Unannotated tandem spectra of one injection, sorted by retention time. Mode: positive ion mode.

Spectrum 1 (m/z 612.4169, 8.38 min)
612.417=100
610.343=3
609.846=2
609.354=3
285.267=2
284.268=19
283.263=62
133.085=2

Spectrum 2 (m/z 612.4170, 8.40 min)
612.417=100
610.405=1
610.347=3
609.850=1
609.339=3
417.238=1
317.179=1
315.095=1
311.292=1
284.263=1
283.264=8
269.143=1

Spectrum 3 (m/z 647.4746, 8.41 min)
647.476=100
645.442=2
645.361=2
644.411=1
612.908=1
612.410=2
587.436=1
505.285=2
337.105=4
312.298=2
311.293=2

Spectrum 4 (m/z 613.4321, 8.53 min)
613.432=100
611.913=7
611.409=13
610.350=1
317.170=1

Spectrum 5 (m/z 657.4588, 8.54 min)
657.459=100
655.474=7

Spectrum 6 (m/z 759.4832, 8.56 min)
759.484=100
757.439=1
756.580=2
756.460=2
312.294=2
311.296=4

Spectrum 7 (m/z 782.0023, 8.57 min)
782.000=100
779.525=10
779.464=11
311.298=7

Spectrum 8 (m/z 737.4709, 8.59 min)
737.471=100
311.290=2

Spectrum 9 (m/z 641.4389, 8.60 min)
641.437=100
639.410=1
325.197=1
283.262=3
137.008=1

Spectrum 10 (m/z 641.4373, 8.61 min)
641.438=100
639.456=1
639.411=2
638.612=1
449.254=1
337.103=1
305.159=1

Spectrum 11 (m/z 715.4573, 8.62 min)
715.458=100
712.416=6
381.297=5
184.081=5

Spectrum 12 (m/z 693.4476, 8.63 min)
693.446=100
691.465=4
690.464=3
337.108=5

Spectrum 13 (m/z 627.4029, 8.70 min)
627.403=78
625.037=13
624.038=100
621.417=9
561.370=5
542.015=12
505.334=5
447.300=12
389.250=5
255.155=6
233.176=8
117.090=7
115.073=7

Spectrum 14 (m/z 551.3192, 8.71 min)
551.322=100
549.371=8
495.261=8
477.246=11
449.247=7
439.193=4
377.196=7

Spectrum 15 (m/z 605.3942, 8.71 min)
605.391=100
603.446=4
603.401=5
602.443=5
394.305=4
393.303=4
311.293=4

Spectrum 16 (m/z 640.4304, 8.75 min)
640.429=100
638.604=2
637.504=2
637.448=2
325.198=2
283.268=2

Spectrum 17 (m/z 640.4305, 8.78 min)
640.431=100
638.459=3
638.369=3
590.894=3
325.197=6
311.295=5
283.258=3

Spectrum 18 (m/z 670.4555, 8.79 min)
670.459=100
668.520=1
667.887=2
667.512=3
667.475=2
667.406=3
184.886=1
109.102=1

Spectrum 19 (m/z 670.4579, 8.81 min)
670.459=100
668.464=1
667.519=1
667.447=1
667.406=1
667.368=1
311.295=1
283.269=1

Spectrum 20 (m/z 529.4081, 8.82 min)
529.409=100
529.346=7

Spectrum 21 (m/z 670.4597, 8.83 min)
670.459=100
668.511=1
667.894=1
667.512=1
667.386=1

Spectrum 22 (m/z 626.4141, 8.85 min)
626.414=45
624.038=26
623.036=100
559.026=3
541.014=11
478.990=5
477.990=4

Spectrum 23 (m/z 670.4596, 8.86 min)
670.460=100
667.425=1
667.390=1
667.084=1
407.204=2

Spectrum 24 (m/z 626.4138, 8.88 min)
626.417=26
624.040=23
623.036=100
603.914=3
603.418=3
559.026=3
541.014=8

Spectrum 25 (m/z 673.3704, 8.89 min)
673.372=9
671.463=33
670.961=86
670.458=100
669.953=6
407.206=4

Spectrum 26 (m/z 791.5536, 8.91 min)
791.553=100
789.560=1

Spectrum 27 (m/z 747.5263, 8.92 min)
747.526=100
745.547=1

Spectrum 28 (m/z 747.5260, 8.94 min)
747.525=100
745.550=1

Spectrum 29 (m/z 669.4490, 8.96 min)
669.450=100
667.889=1
667.504=1
667.455=1
667.399=2
667.076=3
666.749=4
666.497=2
365.135=1
311.298=4
293.178=1
197.004=1

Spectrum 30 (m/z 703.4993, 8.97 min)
703.499=100
701.507=2
700.985=1
700.482=4
699.981=6
184.071=1

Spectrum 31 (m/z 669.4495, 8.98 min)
669.451=100
667.465=5
667.394=3
667.103=3
666.490=3
666.449=3
311.293=5

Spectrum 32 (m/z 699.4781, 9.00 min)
699.478=100
697.965=1
696.462=1

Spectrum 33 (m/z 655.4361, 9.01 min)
655.434=100
653.429=2
652.408=2
633.439=3
632.932=3
632.430=5
445.279=2
338.106=3

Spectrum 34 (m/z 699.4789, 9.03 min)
699.834=1
699.479=100
698.451=1

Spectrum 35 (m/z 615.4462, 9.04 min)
615.445=100
613.454=9
612.383=4
337.097=4
184.887=5
80.948=4

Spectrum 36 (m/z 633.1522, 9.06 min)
633.151=100
631.484=1
631.418=1
431.085=1
358.065=1
357.062=2
356.071=2
355.069=1
333.207=2
299.064=1
286.016=1
285.013=1
269.000=1
266.999=1
226.038=1
223.060=2
149.044=1
87.044=1

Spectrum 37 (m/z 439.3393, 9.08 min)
439.340=100
437.339=19
191.144=5
135.001=4

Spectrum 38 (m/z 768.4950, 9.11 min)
768.494=100

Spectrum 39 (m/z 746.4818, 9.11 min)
746.484=100
743.527=3
743.497=3
698.976=3
603.533=3

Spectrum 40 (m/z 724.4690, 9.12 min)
724.470=100
721.503=2
721.460=4
699.487=2
698.467=2
621.318=2
593.329=2
284.813=5
89.058=3

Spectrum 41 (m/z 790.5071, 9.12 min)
790.506=100
787.561=3
724.964=4
702.954=6
184.070=6

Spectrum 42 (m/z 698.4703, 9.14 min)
698.471=100
696.496=1
695.413=1
351.229=1
186.122=1

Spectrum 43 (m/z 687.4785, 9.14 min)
685.968=19
685.567=5
685.455=40
684.954=64
684.456=100
677.446=6
621.418=7
563.392=6
562.365=8
561.363=10
505.332=7
445.276=13
443.253=5
387.236=16
329.196=11
312.187=5
175.130=9
115.075=39

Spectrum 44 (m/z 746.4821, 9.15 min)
746.483=100
743.534=5
658.926=4
184.074=3

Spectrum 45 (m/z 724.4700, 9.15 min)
724.469=100
722.487=2
621.326=7
594.326=2
593.339=3
542.485=2

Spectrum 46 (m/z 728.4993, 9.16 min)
728.500=100
726.474=3
726.164=1
725.975=9
725.833=1
725.559=1
725.470=19
724.969=23
446.714=1
337.103=1
284.815=1

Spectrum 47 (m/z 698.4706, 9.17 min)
698.472=100
696.468=3
695.420=3
447.292=3
242.849=3

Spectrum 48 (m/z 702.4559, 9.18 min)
702.455=100
700.478=16
699.981=26
699.476=50
698.973=16
698.461=5
185.069=2
184.072=24
157.121=2
117.089=4
108.085=3
87.040=3

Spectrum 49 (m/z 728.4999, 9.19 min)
728.501=100
725.971=1
725.476=2
724.970=5
724.477=1

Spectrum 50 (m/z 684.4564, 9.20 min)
684.454=100
682.443=2
681.943=2
681.444=15
680.943=17
680.458=1
662.948=1
662.459=2
661.948=4
661.453=6
284.813=1

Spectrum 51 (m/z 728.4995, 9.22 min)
728.500=100
725.480=1
724.968=1

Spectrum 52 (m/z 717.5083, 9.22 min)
679.462=34
622.423=23
621.423=34
564.383=18
563.379=39
561.359=23
506.340=32
505.336=77
448.300=25
447.293=89
389.250=100
331.209=32
313.196=25
233.172=32
175.132=48
157.101=24
117.090=61
115.073=21

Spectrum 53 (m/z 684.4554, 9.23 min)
684.456=100
682.447=4
681.946=3
681.445=25
680.947=20
680.418=2
661.952=5
661.452=8

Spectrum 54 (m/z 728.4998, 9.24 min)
728.500=100
725.834=1
337.105=2

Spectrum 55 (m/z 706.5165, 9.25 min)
704.449=14
703.522=19
703.440=14
702.961=22
651.331=15
291.215=15
233.173=53
184.071=58
176.136=24
175.131=94
159.139=15
157.119=47
137.103=25
117.088=100
115.073=41
108.084=75
99.080=25
87.043=58

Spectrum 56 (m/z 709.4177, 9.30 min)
709.416=100
707.470=65
707.412=12
707.160=17
706.967=65
706.813=6
706.470=90
706.403=6
706.155=11
653.349=8
579.277=11
233.173=14
175.132=24
157.124=6
117.089=13
108.085=12
99.080=7
87.044=11

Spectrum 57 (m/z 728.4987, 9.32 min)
728.498=100
726.984=2
726.484=5
726.155=1
725.487=2
337.107=1
184.071=2

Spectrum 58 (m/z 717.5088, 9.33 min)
715.477=12
714.978=29
714.482=75
713.973=100
679.458=7
677.452=7
619.394=7
563.378=12
505.333=9
503.317=9
447.294=10
445.276=17
389.249=16
387.235=13
331.210=7
311.181=10
184.070=7
115.074=24

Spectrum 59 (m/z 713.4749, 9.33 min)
713.476=100
710.974=2
710.463=2
709.956=3
691.472=2
690.972=5
621.425=2
561.365=4
505.333=2
503.319=3
447.288=2
389.252=3
387.233=3
233.170=2
185.114=2
117.089=2
115.072=3
99.079=4

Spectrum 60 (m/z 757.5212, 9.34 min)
757.519=100
755.459=2
754.490=3
753.991=2
184.068=2

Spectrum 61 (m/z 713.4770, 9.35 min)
713.475=100
710.467=2
709.961=2
691.492=1
690.974=4
690.465=3
563.373=1
561.372=2
503.329=1
447.288=1
284.811=2
184.888=1
115.073=1

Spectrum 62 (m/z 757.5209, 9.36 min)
757.519=100
342.771=1
337.108=1
284.815=1
184.071=2

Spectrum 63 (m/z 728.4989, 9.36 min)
728.500=100
726.990=10
726.838=3
726.604=3
726.482=9
726.166=6
725.835=7
725.496=8
337.099=3

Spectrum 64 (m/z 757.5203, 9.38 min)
757.520=100
184.072=1

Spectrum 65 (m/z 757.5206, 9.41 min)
757.521=100
757.013=2
756.507=3

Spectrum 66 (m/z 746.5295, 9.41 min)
737.503=39
680.466=20
679.465=41
621.420=43
563.379=59
506.340=23
505.337=65
447.293=100
390.255=20
389.251=72
331.207=31
313.198=29
233.174=22
186.122=32
175.132=54
157.102=21
117.089=62
115.074=28

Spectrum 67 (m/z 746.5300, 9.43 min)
737.506=50
679.460=47
621.421=59
564.381=22
563.376=71
505.336=78
448.298=23
447.294=92
445.278=22
389.251=100
331.210=38
313.200=35
233.174=32
186.122=32
175.130=50
117.090=78
115.073=31
99.080=30

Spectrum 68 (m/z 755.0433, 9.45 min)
753.480=79
752.490=64
749.624=45
737.508=61
679.451=43
621.417=44
563.381=71
505.339=100
447.295=97
184.075=55
175.131=68

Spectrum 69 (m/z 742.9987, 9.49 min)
742.996=100
737.502=14
679.458=19
621.419=25
563.373=26
561.357=15
505.336=19
503.319=12
447.294=40
445.276=22
389.251=28
387.235=26
331.208=15
313.197=13
233.172=11
175.130=22
117.089=29
115.073=44

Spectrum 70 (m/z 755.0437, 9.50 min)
751.495=45
563.374=39
337.106=64
184.072=100
90.975=47

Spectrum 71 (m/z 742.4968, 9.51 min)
742.498=100
739.576=2
720.491=1
719.990=5
719.496=3
677.452=2
619.404=2
561.375=1
505.332=3
503.319=3
447.294=5
445.273=2
389.252=4
387.234=3
313.197=2
175.133=2
117.091=5
115.072=4

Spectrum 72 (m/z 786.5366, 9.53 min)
786.541=100
784.600=2
784.541=2
784.214=2
783.876=3
783.543=4
783.465=3
757.521=2
342.770=2
284.814=3
184.073=7

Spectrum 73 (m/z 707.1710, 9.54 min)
707.171=100
365.135=1
361.023=1
357.068=2
356.067=1
355.069=2
344.983=1
301.062=1
299.062=1
285.009=1
281.048=1
225.065=1
224.062=1
223.066=1
184.069=2

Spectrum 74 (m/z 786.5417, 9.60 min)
786.543=100
184.072=1

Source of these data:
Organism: Homo sapiens
Mass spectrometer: maXis
Clinical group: pregnant
Treatment: before probiotic supplement
Method: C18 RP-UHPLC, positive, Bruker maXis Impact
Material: vaginal swab
Title: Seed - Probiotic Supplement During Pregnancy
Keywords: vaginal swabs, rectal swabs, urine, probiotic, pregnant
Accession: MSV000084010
